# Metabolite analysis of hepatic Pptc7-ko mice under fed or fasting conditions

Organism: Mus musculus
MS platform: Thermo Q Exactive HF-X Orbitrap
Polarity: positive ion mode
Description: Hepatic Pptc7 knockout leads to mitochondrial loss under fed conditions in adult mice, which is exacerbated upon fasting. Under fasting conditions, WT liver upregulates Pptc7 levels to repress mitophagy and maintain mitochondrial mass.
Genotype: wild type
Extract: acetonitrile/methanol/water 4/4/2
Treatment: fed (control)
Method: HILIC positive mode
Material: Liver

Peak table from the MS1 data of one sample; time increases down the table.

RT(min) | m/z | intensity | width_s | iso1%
7.76 | 674.8858 | 2.2e6 | 15 | 59
7.76 | 252.0152 | 1.2e6 | 9 | -
7.76 | 244.0925 | 1.1e6 | 6 | -
7.76 | 428.3742 | 1.1e6 | 3 | -
7.76 | 682.8727 | 8.3e5 | 11 | 60
7.76 | 323.0022 | 7.0e5 | 9 | -
7.76 | 266.0744 | 7.0e5 | 7 | -
7.76 | 660.8594 | 5.6e5 | 15 | 69
7.76 | 302.1455 | 3.9e5 | 5 | -
7.77 | 166.0722 | 1.7e6 | 8 | 8
7.77 | 236.0377 | 7.3e5 | 12 | -
7.77 | 379.1359 | 4.6e5 | 9 | -
7.78 | 188.0540 | 1.4e6 | 9 | -
7.78 | 288.2892 | 5.7e5 | 55 | -
7.78 | 212.1179 | 3.1e5 | 43 | -
7.79 | 176.0292 | 3.6e6 | 9 | 6
7.79 | 358.2066 | 2.6e6 | 7 | 15
7.79 | 150.9767 | 1.9e6 | 8 | -
7.79 | 422.3257 | 1.6e6 | 3 | 26
7.79 | 606.3690 | 1.6e6 | 7 | -
7.79 | 124.0870 | 1.3e6 | 20 | -
7.79 | 247.0162 | 9.5e5 | 7 | -
7.79 | 599.5479 | 9.3e5 | 3 | 42
7.79 | 300.2773 | 8.8e5 | 3 | 36
7.79 | 329.0190 | 7.6e5 | 8 | -
7.79 | 168.1493 | 5.8e5 | 17 | -
7.79 | 139.1228 | 5.5e5 | 52 | -
7.79 | 705.3870 | 5.3e5 | 11 | -
7.79 | 297.1541 | 5.0e5 | 6 | -
7.79 | 341.1801 | 4.7e5 | 7 | -
7.79 | 826.4985 | 3.4e5 | 12 | 76
7.79 | 848.5125 | 3.4e5 | 7 | 77
7.79 | 219.9802 | 3.1e5 | 7 | -
7.79 | 870.5258 | 3.1e5 | 8 | -
7.80 | 813.6833 | 3.1e6 | 3 | 51
7.80 | 526.2924 | 2.4e6 | 3 | 28
7.80 | 314.1804 | 1.3e6 | 6 | -
7.80 | 680.4793 | 9.5e5 | 35 | 46
7.80 | 270.1543 | 9.4e5 | 6 | -
7.80 | 225.2070 | 5.5e5 | 27 | -
7.80 | 835.6656 | 5.2e5 | 3 | 52
7.80 | 385.2064 | 4.4e5 | 8 | -
7.80 | 717.9395 | 4.4e5 | 14 | -
7.80 | 420.3091 | 4.0e5 | 3 | -
7.80 | 562.3479 | 3.8e5 | 3 | -
7.80 | 211.0121 | 3.6e5 | 32 | -
7.80 | 534.3147 | 3.3e5 | 7 | -
7.81 | 396.3104 | 2.7e6 | 3 | 24
7.81 | 502.2923 | 1.9e6 | 3 | 23
7.81 | 569.3426 | 1.4e6 | 7 | -
7.81 | 787.6671 | 1.4e6 | 4 | 51
7.81 | 274.2736 | 1.2e6 | 11 | -
7.81 | 368.2790 | 8.9e5 | 6 | 25
7.81 | 811.6675 | 7.1e5 | 4 | 53
7.81 | 695.9259 | 6.9e5 | 8 | -
7.81 | 318.2998 | 5.6e5 | 14 | -
7.81 | 524.2744 | 3.2e5 | 3 | -
7.82 | 253.1278 | 1.1e6 | 6 | -
7.82 | 785.6517 | 1.0e6 | 4 | 52
7.82 | 606.8706 | 8.2e5 | 8 | -
7.82 | 386.3259 | 4.8e5 | 2 | -
7.82 | 708.5110 | 4.8e5 | 7 | -
7.82 | 244.2632 | 3.5e5 | 33 | -
7.82 | 809.6494 | 3.5e5 | 2 | -
7.82 | 496.4183 | 3.5e5 | 4 | -
7.83 | 370.2947 | 3.1e6 | 4 | 25
7.83 | 314.2321 | 2.1e6 | 5 | 18
7.83 | 124.0870 | 1.1e6 | 3 | -
7.83 | 248.2112 | 1.1e6 | 5 | 26
7.83 | 136.0061 | 6.4e5 | 9 | -
7.83 | 495.4150 | 5.9e5 | 5 | -
7.83 | 291.0836 | 3.8e5 | 6 | -
7.83 | 358.2947 | 3.7e5 | 2 | -
7.84 | 694.9228 | 3.9e6 | 9 | -
7.84 | 717.4376 | 1.3e6 | 14 | -
7.84 | 165.0552 | 8.8e5 | 5 | -
7.84 | 113.1075 | 4.1e5 | 44 | -
7.84 | 194.1650 | 3.2e5 | 12 | -
7.84 | 552.4018 | 3.2e5 | 8 | -
7.85 | 172.1693 | 2.9e6 | 7 | 14
7.85 | 482.3237 | 2.0e6 | 4 | 24
7.85 | 480.3081 | 1.5e6 | 3 | 26
7.85 | 217.0057 | 1.1e6 | 10 | -
7.85 | 704.8857 | 6.3e5 | 12 | 49
7.85 | 423.1620 | 6.0e5 | 9 | -
7.85 | 272.1851 | 5.1e5 | 4 | -
7.85 | 727.4008 | 4.4e5 | 12 | 57
7.85 | 567.3243 | 4.1e5 | 5 | -
7.85 | 504.3059 | 4.1e5 | 4 | -
7.85 | 394.2937 | 3.5e5 | 6 | -
7.86 | 214.0741 | 1.2e6 | 7 | -
7.86 | 299.0085 | 8.8e5 | 13 | -
7.86 | 731.6047 | 3.4e5 | 3 | -
7.86 | 151.1228 | 3.3e5 | 12 | -
7.87 | 407.1882 | 3.5e6 | 13 | 17
7.87 | 696.8987 | 2.5e6 | 7 | 71
7.87 | 478.2925 | 1.2e6 | 4 | 22
7.87 | 707.3626 | 6.7e5 | 5 | 76
7.88 | 699.3763 | 3.2e6 | 7 | 75
7.88 | 725.5557 | 1.2e6 | 4 | 43
7.88 | 429.1703 | 4.7e5 | 7 | -
7.88 | 374.9943 | 4.2e5 | 7 | -
7.88 | 287.9922 | 3.8e5 | 5 | -
7.89 | 476.2742 | 9.9e5 | 4 | 24
7.89 | 751.3896 | 4.9e5 | 7 | 71
7.89 | 701.5581 | 4.0e5 | 2 | -
7.89 | 285.0177 | 3.2e5 | 5 | -
7.89 | 298.0454 | 3.1e5 | 5 | -
7.90 | 203.0148 | 1.9e6 | 5 | -
7.90 | 633.3371 | 1.2e6 | 5 | 72
7.91 | 118.1228 | 3.8e6 | 8 | 8
7.91 | 721.3894 | 3.4e6 | 7 | 63
7.91 | 160.1330 | 1.7e6 | 4 | -
7.91 | 234.1519 | 1.5e6 | 4 | 9
7.91 | 344.2789 | 1.4e6 | 3 | -
7.91 | 729.3764 | 7.1e5 | 7 | 82
7.91 | 510.3550 | 6.7e5 | 4 | -
7.91 | 361.2730 | 6.7e5 | 4 | -
7.91 | 473.1962 | 5.8e5 | 6 | -
7.91 | 603.2966 | 4.0e5 | 4 | -
7.91 | 342.2632 | 3.8e5 | 5 | -
7.91 | 452.2760 | 3.2e5 | 3 | -
7.92 | 185.1646 | 1.9e6 | 7 | 13
7.92 | 120.9663 | 6.3e5 | 9 | -
7.92 | 84.0642 | 3.5e5 | 101 | -
7.93 | 534.2939 | 1.1e6 | 4 | 29
7.93 | 600.3253 | 7.6e5 | 4 | 28
7.93 | 594.3071 | 6.7e5 | 4 | 29
7.93 | 288.1598 | 3.3e5 | 4 | -
7.93 | 223.0080 | 3.2e5 | 9 | -
7.94 | 262.9811 | 2.4e6 | 8 | 9
7.94 | 494.3236 | 1.5e6 | 4 | 33
7.94 | 765.4153 | 1.3e6 | 5 | 79
7.94 | 241.2032 | 1.1e6 | 5 | 34
7.94 | 202.9690 | 9.6e5 | 9 | -
7.94 | 284.9719 | 8.5e5 | 8 | -
7.94 | 481.3995 | 8.0e5 | 4 | 47
7.94 | 304.0075 | 7.0e5 | 7 | -
7.94 | 726.8987 | 6.4e5 | 13 | -
7.94 | 180.9781 | 5.9e5 | 8 | -
7.94 | 281.9516 | 5.6e5 | 6 | -
7.94 | 516.3058 | 4.2e5 | 4 | -
7.94 | 228.0216 | 3.6e5 | 8 | -
7.94 | 433.0041 | 3.6e5 | 8 | -
7.94 | 426.9871 | 3.6e5 | 6 | -
7.94 | 206.0272 | 3.4e5 | 8 | -
7.94 | 297.0916 | 3.3e5 | 8 | -
7.94 | 663.3371 | 3.3e5 | 6 | -
7.94 | 200.0226 | 3.2e5 | 37 | -
7.95 | 743.4025 | 2.4e6 | 7 | 80
7.95 | 655.3504 | 1.8e6 | 7 | 58
7.95 | 590.3207 | 1.4e6 | 3 | 35
7.95 | 344.9840 | 1.3e6 | 7 | -
7.95 | 247.0036 | 1.0e6 | 7 | -
7.95 | 351.0009 | 6.8e5 | 8 | -
7.95 | 488.5896 | 4.1e5 | 2 | 52
7.95 | 787.4286 | 4.1e5 | 5 | 78
7.95 | 341.1177 | 3.4e5 | 7 | -
7.96 | 451.2143 | 3.4e6 | 9 | 21
7.96 | 566.3211 | 1.7e6 | 4 | 35
7.96 | 165.1054 | 9.5e5 | 4 | -
7.96 | 503.2648 | 5.0e5 | 3 | 83
7.96 | 748.9114 | 4.6e5 | 9 | 65
7.96 | 517.9402 | 3.8e5 | 5 | -
7.96 | 329.0066 | 3.5e5 | 5 | -
7.96 | 667.3134 | 3.3e5 | 10 | -
7.97 | 740.9249 | 3.0e6 | 5 | 75
7.97 | 718.9118 | 2.2e6 | 10 | 73
7.97 | 495.2406 | 1.6e6 | 6 | 26
7.97 | 762.9378 | 1.6e6 | 7 | 67
7.97 | 229.1908 | 9.5e5 | 5 | 15
7.97 | 151.0941 | 5.6e5 | 3 | -
7.97 | 579.2617 | 4.4e5 | 4 | -
7.97 | 323.0396 | 4.0e5 | 8 | -
7.97 | 241.0492 | 4.0e5 | 36 | -
7.97 | 244.9537 | 3.7e5 | 4 | -
7.97 | 623.2877 | 3.6e5 | 11 | -
7.97 | 501.6132 | 3.5e5 | 5 | 61
7.97 | 184.0556 | 3.5e5 | 3 | -
7.97 | 339.0170 | 3.3e5 | 8 | -
7.97 | 516.2877 | 3.3e5 | 4 | 61
7.98 | 760.4601 | 2.1e6 | 8 | 76
7.98 | 99.0920 | 1.5e6 | 6 | -
7.98 | 328.2477 | 1.1e6 | 2 | -
7.98 | 72.0814 | 9.3e5 | 5 | -
7.98 | 335.1098 | 7.0e5 | 4 | -
7.98 | 148.0789 | 6.5e5 | 6 | -
7.98 | 708.5112 | 6.1e5 | 3 | 49
7.98 | 785.4524 | 5.8e5 | 5 | -
7.98 | 291.0836 | 5.5e5 | 4 | -
7.98 | 263.1750 | 4.2e5 | 6 | -
7.98 | 97.0764 | 3.3e5 | 49 | -
7.99 | 316.2478 | 2.9e6 | 2 | 18
7.99 | 446.2589 | 2.6e6 | 7 | 20
7.99 | 121.9745 | 9.9e5 | 12 | -
7.99 | 96.9222 | 6.3e5 | 11 | -
7.99 | 386.2897 | 4.4e5 | 4 | -
7.99 | 326.2319 | 4.2e5 | 4 | -
7.99 | 529.3119 | 3.9e5 | 3 | 84
7.99 | 514.6368 | 3.8e5 | 4 | 79
7.99 | 482.3602 | 3.7e5 | 4 | -
7.99 | 574.3060 | 3.5e5 | 5 | -
7.99 | 216.9808 | 3.3e5 | 8 | -
8.00 | 80.9484 | 2.2e6 | 6 | -
8.00 | 124.0870 | 1.6e6 | 9 | -
8.00 | 88.0874 | 1.2e6 | 4 | -
8.00 | 214.9423 | 3.9e5 | 6 | -
8.00 | 69.0453 | 3.9e5 | 12 | -
8.00 | 123.9715 | 3.4e5 | 12 | -
8.00 | 196.8649 | 3.3e5 | 9 | -
8.00 | 198.8619 | 3.2e5 | 6 | -
8.02 | 361.2732 | 4.5e5 | 4 | -
8.02 | 384.2739 | 4.1e5 | 6 | -
8.03 | 198.0103 | 1.7e6 | 9 | 8
8.03 | 174.1486 | 6.8e5 | 7 | -
8.04 | 490.2852 | 1.8e6 | 10 | 23
8.06 | 711.0689 | 8.4e5 | 5 | -
8.06 | 300.2164 | 6.1e5 | 3 | -
8.06 | 156.9838 | 5.5e5 | 9 | -
8.07 | 713.0660 | 9.7e5 | 5 | -
8.07 | 552.4017 | 5.7e5 | 3 | -
8.07 | 442.3520 | 5.0e5 | 3 | -
8.07 | 717.0599 | 4.6e5 | 5 | -
8.07 | 709.0718 | 4.4e5 | 4 | -
8.07 | 144.0654 | 3.2e5 | 6 | -
8.08 | 715.0630 | 8.6e5 | 5 | -
8.09 | 147.0762 | 5.2e5 | 6 | -
8.09 | 298.2008 | 5.0e5 | 4 | -
8.09 | 538.3863 | 4.6e5 | 3 | -
8.09 | 566.3217 | 4.4e5 | 4 | -
8.10 | 534.3119 | 1.5e6 | 5 | 22
8.10 | 415.2108 | 6.9e5 | 12 | 29
8.10 | 602.3481 | 3.8e5 | 3 | -
8.10 | 130.0498 | 3.6e5 | 5 | -
8.10 | 440.3366 | 3.5e5 | 3 | -
8.10 | 137.0457 | 3.2e5 | 8 | -
8.11 | 253.1278 | 2.7e6 | 7 | 12
8.11 | 270.1543 | 2.6e6 | 7 | 10
8.11 | 220.1176 | 2.6e6 | 6 | -
8.11 | 782.4736 | 1.6e6 | 5 | 76
8.11 | 718.9119 | 1.2e6 | 3 | 65
8.11 | 784.9509 | 1.1e6 | 5 | 82
8.11 | 118.0864 | 7.6e5 | 11 | -
8.11 | 486.2539 | 4.8e5 | 5 | -
8.11 | 662.3586 | 4.1e5 | 5 | -
8.11 | 529.3117 | 3.8e5 | 3 | -
8.11 | 242.0995 | 3.8e5 | 4 | -
8.11 | 558.6626 | 3.5e5 | 8 | 106
8.11 | 542.6698 | 3.4e5 | 7 | -
8.11 | 442.2278 | 3.1e5 | 6 | -
8.12 | 231.0836 | 2.6e6 | 4 | 9
8.12 | 341.1801 | 2.4e6 | 4 | 14
8.12 | 416.3364 | 2.0e6 | 2 | -
8.12 | 358.2580 | 2.0e6 | 3 | 20
8.12 | 716.4343 | 1.6e6 | 4 | 80
8.12 | 414.3211 | 1.5e6 | 3 | 23
8.12 | 708.5107 | 1.5e6 | 2 | 53
8.12 | 152.0704 | 1.4e6 | 6 | -
8.12 | 305.1604 | 8.7e5 | 3 | -
8.12 | 530.2802 | 7.1e5 | 5 | -
8.12 | 82.9454 | 7.1e5 | 12 | -
8.12 | 202.1435 | 6.6e5 | 3 | -
8.12 | 574.3073 | 5.3e5 | 10 | -
8.12 | 460.2690 | 4.9e5 | 5 | -
8.12 | 543.9870 | 4.3e5 | 3 | -
8.12 | 706.3848 | 4.0e5 | 6 | -
8.12 | 189.1231 | 3.7e5 | 4 | -
8.12 | 310.2008 | 3.6e5 | 3 | -
8.13 | 132.1018 | 2.5e6 | 3 | -
8.13 | 510.3550 | 1.8e6 | 3 | 29
8.13 | 473.2639 | 1.5e6 | 8 | 29
8.13 | 230.2475 | 7.4e5 | 5 | -
8.13 | 291.0837 | 7.1e5 | 5 | -
8.13 | 211.0121 | 6.7e5 | 4 | -
8.13 | 298.1856 | 6.2e5 | 3 | -
8.13 | 386.2380 | 5.1e5 | 3 | -
8.13 | 412.3047 | 4.7e5 | 2 | -
8.13 | 102.0917 | 4.1e5 | 17 | -
8.13 | 403.1568 | 3.8e5 | 5 | -
8.13 | 560.3135 | 3.6e5 | 5 | -
8.13 | 302.3047 | 3.2e5 | 8 | -
8.13 | 622.3640 | 3.1e5 | 9 | -
8.13 | 527.6601 | 3.1e5 | 5 | -
8.14 | 379.1360 | 1.7e6 | 4 | 20
8.14 | 740.9248 | 1.4e6 | 5 | 85
8.14 | 806.9641 | 1.3e6 | 5 | 82
8.14 | 491.2095 | 1.0e6 | 5 | 20
8.14 | 558.2947 | 1.0e6 | 2 | -
8.14 | 850.9915 | 5.0e5 | 4 | 78
8.14 | 356.2425 | 4.4e5 | 3 | -
8.14 | 261.2170 | 3.7e5 | 3 | -
8.14 | 618.3063 | 3.4e5 | 2 | -
8.14 | 244.9537 | 3.3e5 | 11 | -
8.15 | 804.4863 | 2.3e6 | 4 | 82
8.15 | 738.4473 | 2.0e6 | 5 | 67
8.15 | 594.3071 | 1.6e6 | 3 | 26
8.15 | 576.2804 | 1.5e6 | 3 | 31
8.15 | 578.3333 | 1.3e6 | 5 | 41
8.15 | 826.4994 | 1.3e6 | 5 | 79
8.15 | 743.4023 | 1.2e6 | 4 | 71
8.15 | 603.2976 | 1.1e6 | 3 | -
8.15 | 583.2931 | 1.1e6 | 5 | 26
8.15 | 535.2356 | 1.0e6 | 7 | 30
8.15 | 539.2668 | 8.8e5 | 8 | 29
8.15 | 385.1439 | 8.3e5 | 4 | -
8.15 | 809.4414 | 8.2e5 | 5 | 96
8.15 | 447.1832 | 7.6e5 | 4 | 24
8.15 | 288.1597 | 6.7e5 | 3 | -
8.15 | 616.2892 | 6.3e5 | 3 | -
8.15 | 849.0143 | 6.3e5 | 8 | 54
8.15 | 478.3286 | 6.2e5 | 3 | -
8.15 | 719.9149 | 4.8e5 | 4 | -
8.15 | 386.2897 | 4.6e5 | 3 | -
8.15 | 701.4087 | 4.3e5 | 4 | 61
8.15 | 796.5236 | 4.1e5 | 13 | -
8.15 | 507.3235 | 3.9e5 | 2 | -
8.15 | 805.5538 | 3.5e5 | 22 | -
8.15 | 459.2477 | 3.5e5 | 2 | -
8.16 | 600.3243 | 1.7e6 | 3 | 38
8.16 | 516.3053 | 1.2e6 | 3 | -
8.16 | 260.1853 | 1.1e6 | 5 | -
8.16 | 762.9380 | 1.0e6 | 8 | 33
8.16 | 828.9769 | 8.8e5 | 5 | 107
8.16 | 831.4542 | 8.3e5 | 5 | 86
8.16 | 557.0108 | 5.1e5 | 8 | 77
8.17 | 482.3238 | 7.6e5 | 4 | -
8.17 | 125.1074 | 6.3e5 | 16 | -
8.17 | 398.2408 | 4.9e5 | 18 | -
8.17 | 135.0027 | 4.4e5 | 14 | -
8.17 | 560.6488 | 3.8e5 | 5 | -
8.17 | 388.3052 | 3.1e5 | 4 | -
8.18 | 765.4157 | 1.0e6 | 6 | 73
8.18 | 202.9690 | 7.7e5 | 60 | -
8.18 | 284.9719 | 7.1e5 | 58 | -
8.18 | 627.3195 | 4.2e5 | 7 | -
8.18 | 130.0974 | 3.7e5 | 5 | -
8.18 | 217.1545 | 3.7e5 | 4 | -
8.18 | 832.4580 | 3.1e5 | 8 | -
8.20 | 107.9670 | 9.6e5 | 62 | -
8.20 | 103.0545 | 8.2e5 | 8 | -
8.20 | 144.0806 | 7.0e5 | 7 | -
8.20 | 468.3079 | 5.6e5 | 4 | -
8.20 | 107.0494 | 3.4e5 | 7 | -
8.21 | 482.3599 | 1.3e6 | 2 | 25
8.21 | 297.0916 | 9.6e5 | 7 | -
8.21 | 787.4286 | 8.9e5 | 9 | 75
8.21 | 207.1125 | 6.7e5 | 8 | -
8.21 | 571.6864 | 5.4e5 | 6 | -
8.21 | 118.0653 | 5.3e5 | 8 | -
8.21 | 853.4677 | 5.1e5 | 6 | 75
8.21 | 292.0527 | 5.0e5 | 4 | -
8.21 | 286.0358 | 4.5e5 | 6 | -
8.21 | 226.0236 | 4.0e5 | 6 | -
8.21 | 368.0387 | 3.5e5 | 5 | -
8.21 | 327.0621 | 3.5e5 | 6 | -
8.21 | 131.0491 | 3.2e5 | 7 | -
8.22 | 402.2328 | 3.1e6 | 6 | 20
8.22 | 132.0841 | 1.1e6 | 7 | -
8.22 | 429.1702 | 8.9e5 | 5 | 18
8.22 | 848.5124 | 7.0e5 | 7 | -
8.22 | 423.1622 | 6.0e5 | 7 | -
8.22 | 274.2007 | 3.4e5 | 4 | -
8.22 | 385.2062 | 3.4e5 | 5 | -
8.22 | 586.3619 | 3.1e5 | 12 | 106
8.23 | 172.1329 | 6.8e5 | 8 | -
8.23 | 192.1592 | 5.0e5 | 4 | -
8.24 | 204.1050 | 2.9e6 | 6 | 8
8.24 | 120.9663 | 6.1e5 | 60 | -
8.25 | 74.0970 | 1.6e6 | 13 | -
8.25 | 160.1330 | 3.9e5 | 5 | -
8.25 | 870.5254 | 3.9e5 | 10 | 90
8.26 | 124.0870 | 1.0e6 | 11 | -
8.28 | 156.1381 | 2.1e6 | 9 | 11
8.28 | 100.1124 | 3.9e5 | 8 | -
8.28 | 156.9541 | 3.5e5 | 4 | -
8.28 | 892.5390 | 3.1e5 | 9 | 85
8.29 | 446.2590 | 3.1e6 | 5 | 19
8.29 | 780.5504 | 1.9e6 | 21 | 48
8.29 | 828.5503 | 9.2e5 | 14 | 51
8.29 | 804.5500 | 7.5e5 | 18 | -
8.29 | 473.1966 | 6.0e5 | 5 | 21
8.29 | 209.0919 | 3.9e5 | 6 | -
8.29 | 467.1888 | 3.8e5 | 6 | -
8.32 | 526.3134 | 4.8e5 | 5 | -
8.32 | 618.3325 | 4.0e5 | 21 | -
8.32 | 572.0211 | 3.8e5 | 5 | -
8.32 | 117.1024 | 3.4e5 | 6 | -
8.33 | 156.1130 | 8.0e5 | 17 | -
8.33 | 240.1087 | 7.5e5 | 7 | -
8.33 | 112.0871 | 7.0e5 | 15 | -
8.33 | 170.1285 | 5.5e5 | 19 | -
8.33 | 157.1334 | 5.4e5 | 10 | -
8.33 | 262.0906 | 5.1e5 | 7 | -
8.34 | 490.2853 | 2.7e6 | 5 | 20
8.34 | 517.2228 | 4.8e5 | 5 | 23
8.34 | 511.2145 | 4.3e5 | 4 | -
8.34 | 437.1922 | 3.2e5 | 18 | -
8.35 | 623.2878 | 9.5e5 | 20 | 34
8.35 | 101.0713 | 9.1e5 | 11 | -
8.35 | 334.0543 | 6.4e5 | 10 | 14
